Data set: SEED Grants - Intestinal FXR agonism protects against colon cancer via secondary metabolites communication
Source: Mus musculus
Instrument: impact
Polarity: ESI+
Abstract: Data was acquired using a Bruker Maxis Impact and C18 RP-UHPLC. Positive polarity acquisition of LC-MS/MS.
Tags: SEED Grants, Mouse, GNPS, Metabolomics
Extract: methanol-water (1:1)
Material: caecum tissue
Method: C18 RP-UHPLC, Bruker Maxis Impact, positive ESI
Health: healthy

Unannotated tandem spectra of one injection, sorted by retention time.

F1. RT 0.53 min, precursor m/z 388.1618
110.0353	3
120.0809	5
153.0401	50
154.0279	4
166.0863	3
220.1180	3
223.0824	100
224.0854	10

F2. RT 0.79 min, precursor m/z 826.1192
188.0703	31
189.0738	3
205.0972	7
622.0289	100
623.0312	13

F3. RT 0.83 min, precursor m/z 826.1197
146.0593	3
188.0703	30
189.0739	3
205.0973	9
622.0284	100
623.0320	14

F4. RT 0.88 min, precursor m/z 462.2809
128.0739	8
130.0848	8
138.1261	13
146.0597	25
184.1333	60
188.0696	100
205.0976	8
225.1228	12
279.1554	17
331.1867	10

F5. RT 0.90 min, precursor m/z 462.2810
138.1285	23
146.0596	21
184.1328	63
188.0701	100
205.0986	11
225.1239	11
227.1364	10
243.1354	9
261.1414	11
279.1541	16

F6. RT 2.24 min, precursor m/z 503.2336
113.0725	6
128.0713	18
171.0744	15
197.1289	17
215.1023	100
216.1044	9
243.0988	51
243.1315	16
285.1141	6
372.1461	8

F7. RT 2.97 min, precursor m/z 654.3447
155.0803	22
187.0705	10
212.1388	39
240.1358	12
243.1334	17
256.1296	10
284.1240	50
397.2089	10
415.2184	100
416.2211	26

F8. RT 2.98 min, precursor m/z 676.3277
234.1273	3
423.1944	3
434.2064	5
520.2012	6
536.2639	5
545.2460	4
563.2439	47
564.2455	11
633.2949	3
676.3280	100

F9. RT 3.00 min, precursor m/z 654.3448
155.0806	15
212.1390	35
240.1340	10
243.1337	12
256.1284	9
284.1243	51
318.1656	11
397.2058	9
415.2176	100
416.2204	23

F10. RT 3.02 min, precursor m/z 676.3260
138.0524	3
229.1531	3
434.1982	4
437.2118	5
536.2706	3
545.2362	3
563.2432	28
564.2408	7
633.2891	3
676.3269	100

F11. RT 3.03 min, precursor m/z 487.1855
120.0817	7
130.0686	49
148.0741	9
193.0983	61
194.1022	8
201.0836	14
241.1002	100
242.1062	15
259.0818	6
269.0933	12

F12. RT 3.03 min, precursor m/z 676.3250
156.0775	4
170.0615	5
186.0884	4
244.1265	5
512.2441	4
521.2100	4
563.2435	29
564.2430	7
633.2776	6
676.3278	100

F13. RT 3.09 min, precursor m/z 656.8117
110.0709	16
155.0829	20
212.1377	35
213.0886	19
230.1121	100
253.0903	22
284.1269	45
415.2180	84
416.2229	46
423.1934	26

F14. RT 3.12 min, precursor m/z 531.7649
120.0791	41
158.0982	13
159.0756	14
166.0879	38
217.1217	16
231.1160	18
276.1351	13
313.2271	14
385.2185	100
386.2219	18

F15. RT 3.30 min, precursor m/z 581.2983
120.0809	74
121.0839	7
225.1716	12
265.1545	21
283.1575	7
313.2345	15
368.1923	14
385.2199	100
386.2202	22
565.3093	7

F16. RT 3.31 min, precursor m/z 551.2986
129.1012	8
130.0831	11
136.0762	8
182.0953	28
183.1033	100
195.0791	7
213.1207	7
226.1191	8
229.1605	8
319.1660	9

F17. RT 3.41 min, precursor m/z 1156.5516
217.1190	25
331.1572	19
709.3188	24
727.3308	27
808.3818	16
826.4026	44
827.4043	20
940.4388	55
941.4515	22
1156.5518	100

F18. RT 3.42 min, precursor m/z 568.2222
183.1017	3
196.1123	10
197.1184	100
198.1212	14

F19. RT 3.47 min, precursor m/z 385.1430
120.0804	2
124.0753	12
125.0790	3
138.0927	3
179.0925	3
180.1017	100
181.1046	11
260.0564	2
303.1729	4

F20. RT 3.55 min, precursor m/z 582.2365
120.0781	5
187.1441	4
196.1083	5
197.1190	43
210.1264	23
211.1335	100
212.1350	13
213.1180	4
213.1406	5
456.2700	5

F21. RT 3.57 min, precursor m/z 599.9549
187.0697	12
197.1161	13
210.1310	22
211.1332	100
212.1392	22
227.1088	13
253.0926	20
258.1111	13
400.1932	15
547.3081	24

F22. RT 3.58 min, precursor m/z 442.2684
120.0792	23
136.0749	25
200.1264	82
228.1212	46
254.0671	22
272.0787	37
318.1592	100
343.1334	24
361.1464	35
379.1546	59

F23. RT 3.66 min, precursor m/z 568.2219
136.0765	4
159.0957	5
159.1118	6
181.0858	5
182.0967	9
183.1055	8
196.1112	14
197.1180	100
198.1221	26
341.1444	4

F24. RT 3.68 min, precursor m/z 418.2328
159.0906	11
193.0974	62
205.0946	24
249.1612	31
250.1652	13
293.1492	19
294.1578	100
295.1617	19
321.1812	13
418.2294	47

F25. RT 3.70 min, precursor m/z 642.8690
136.0768	62
183.1482	35
187.1478	41
195.0768	43
212.1031	100
255.1459	51
278.1190	35
294.1829	66
295.1385	75
312.1931	45

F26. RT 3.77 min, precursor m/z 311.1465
106.0686	8
182.0946	10
191.1078	7
196.1103	8
197.1185	76
198.1219	13
210.1237	11
211.1349	100
212.1366	21
225.1474	7

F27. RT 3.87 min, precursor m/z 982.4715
199.1077	16
227.1023	37
229.1193	17
298.1417	14
356.1450	34
473.2233	100
474.2268	25
500.2682	20
797.4042	45
798.4037	17

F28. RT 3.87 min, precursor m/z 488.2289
182.0957	13
183.1023	100
184.1056	15

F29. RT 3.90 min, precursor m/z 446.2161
110.0688	2
120.0814	3
166.0825	3
181.0847	3
182.0965	21
183.1021	100
184.1063	17
205.1112	2
320.1757	2

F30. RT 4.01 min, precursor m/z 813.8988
212.1018	42
382.2076	28
425.1769	21
482.2049	28
692.3431	62
693.3360	21
695.8522	22
777.4159	24
805.4215	100
806.4194	43
